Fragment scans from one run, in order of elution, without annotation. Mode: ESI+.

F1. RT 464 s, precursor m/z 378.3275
picco 164.9996 int. 7
picco 171.1334 int. 7
picco 175.9827 int. 7
picco 269.9626 int. 7
picco 293.1765 int. 20
picco 311.1907 int. 15
picco 321.2164 int. 8
picco 329.1989 int. 11
picco 334.1986 int. 10
picco 378.3323 int. 100

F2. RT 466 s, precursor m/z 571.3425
picco 301.0968 int. 22
picco 313.0976 int. 52
picco 355.1482 int. 27
picco 411.2041 int. 57
picco 423.2050 int. 21
picco 551.3299 int. 33
picco 552.3241 int. 22
picco 553.3435 int. 100
picco 554.3458 int. 33
picco 569.3220 int. 37

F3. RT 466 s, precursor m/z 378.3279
picco 164.9689 int. 29
picco 170.0834 int. 30
picco 232.2446 int. 32
picco 257.0822 int. 30
picco 286.8763 int. 30
picco 293.1791 int. 62
picco 311.1879 int. 100
picco 317.1581 int. 36
picco 342.1017 int. 30
picco 358.2452 int. 35

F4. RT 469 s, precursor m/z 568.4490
picco 313.0995 int. 64
picco 339.1123 int. 33
picco 340.1172 int. 31
picco 341.1259 int. 35
picco 411.2025 int. 68
picco 535.3278 int. 81
picco 551.3239 int. 48
picco 553.3389 int. 100
picco 554.3439 int. 52
picco 568.4514 int. 44

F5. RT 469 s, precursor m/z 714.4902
picco 113.1329 int. 9
picco 221.2317 int. 10
picco 265.2455 int. 12
picco 308.2895 int. 9
picco 339.2935 int. 20
picco 445.2926 int. 9
picco 528.8249 int. 10
picco 577.5151 int. 100
picco 578.5206 int. 20
picco 711.4222 int. 14

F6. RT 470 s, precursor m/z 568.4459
picco 266.1541 int. 52
picco 286.1917 int. 39
picco 313.0942 int. 100
picco 411.2083 int. 61
picco 423.2016 int. 56
picco 439.2375 int. 45
picco 465.2550 int. 60
picco 535.3259 int. 59
picco 551.3250 int. 51
picco 553.3389 int. 89

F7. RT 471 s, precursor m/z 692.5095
picco 168.1168 int. 11
picco 239.2393 int. 11
picco 454.3060 int. 13
picco 508.4032 int. 9
picco 547.4686 int. 13
picco 551.5004 int. 100
picco 552.5034 int. 49
picco 553.5162 int. 13
picco 583.1715 int. 9
picco 613.0524 int. 9

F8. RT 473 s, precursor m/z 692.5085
picco 226.9745 int. 10
picco 282.2812 int. 21
picco 439.0960 int. 10
picco 454.2882 int. 16
picco 503.6903 int. 10
picco 549.4899 int. 15
picco 551.5035 int. 100
picco 552.5051 int. 53
picco 553.5152 int. 12
picco 559.9214 int. 11

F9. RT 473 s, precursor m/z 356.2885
picco 126.9463 int. 39
picco 159.0103 int. 37
picco 184.1633 int. 39
picco 303.3063 int. 37
picco 318.2646 int. 55
picco 336.1876 int. 40
picco 336.9468 int. 37
picco 338.3434 int. 100
picco 339.3393 int. 42
picco 352.2113 int. 38

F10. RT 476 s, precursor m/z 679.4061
picco 270.9738 int. 62
picco 312.7090 int. 48
picco 410.9677 int. 47
picco 426.2208 int. 49
picco 536.2314 int. 43
picco 536.4644 int. 62
picco 573.8923 int. 46
picco 599.6528 int. 48
picco 677.4150 int. 100
picco 677.5041 int. 83

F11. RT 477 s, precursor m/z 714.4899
picco 135.1176 int. 12
picco 246.8933 int. 11
picco 317.1546 int. 12
picco 346.7953 int. 11
picco 354.2794 int. 11
picco 551.5197 int. 13
picco 577.5180 int. 100
picco 578.5287 int. 19
picco 711.4263 int. 12
picco 714.4885 int. 16

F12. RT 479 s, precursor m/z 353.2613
picco 135.0781 int. 41
picco 160.1362 int. 39
picco 173.0831 int. 38
picco 267.0638 int. 37
picco 295.2777 int. 37
picco 315.1801 int. 36
picco 338.3386 int. 100
picco 350.1974 int. 46
picco 351.1772 int. 39
picco 351.2878 int. 37

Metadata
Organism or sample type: Pseudomonas
Instrument: maXis
Preparation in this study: Bacterial cultures extracted with ethyl acetate or methanol; LC-MS on a maXis qTOF.
Sample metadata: extract: ethyl acetate
Data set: Pseudomonas Isolates HumanLung CF
Accession: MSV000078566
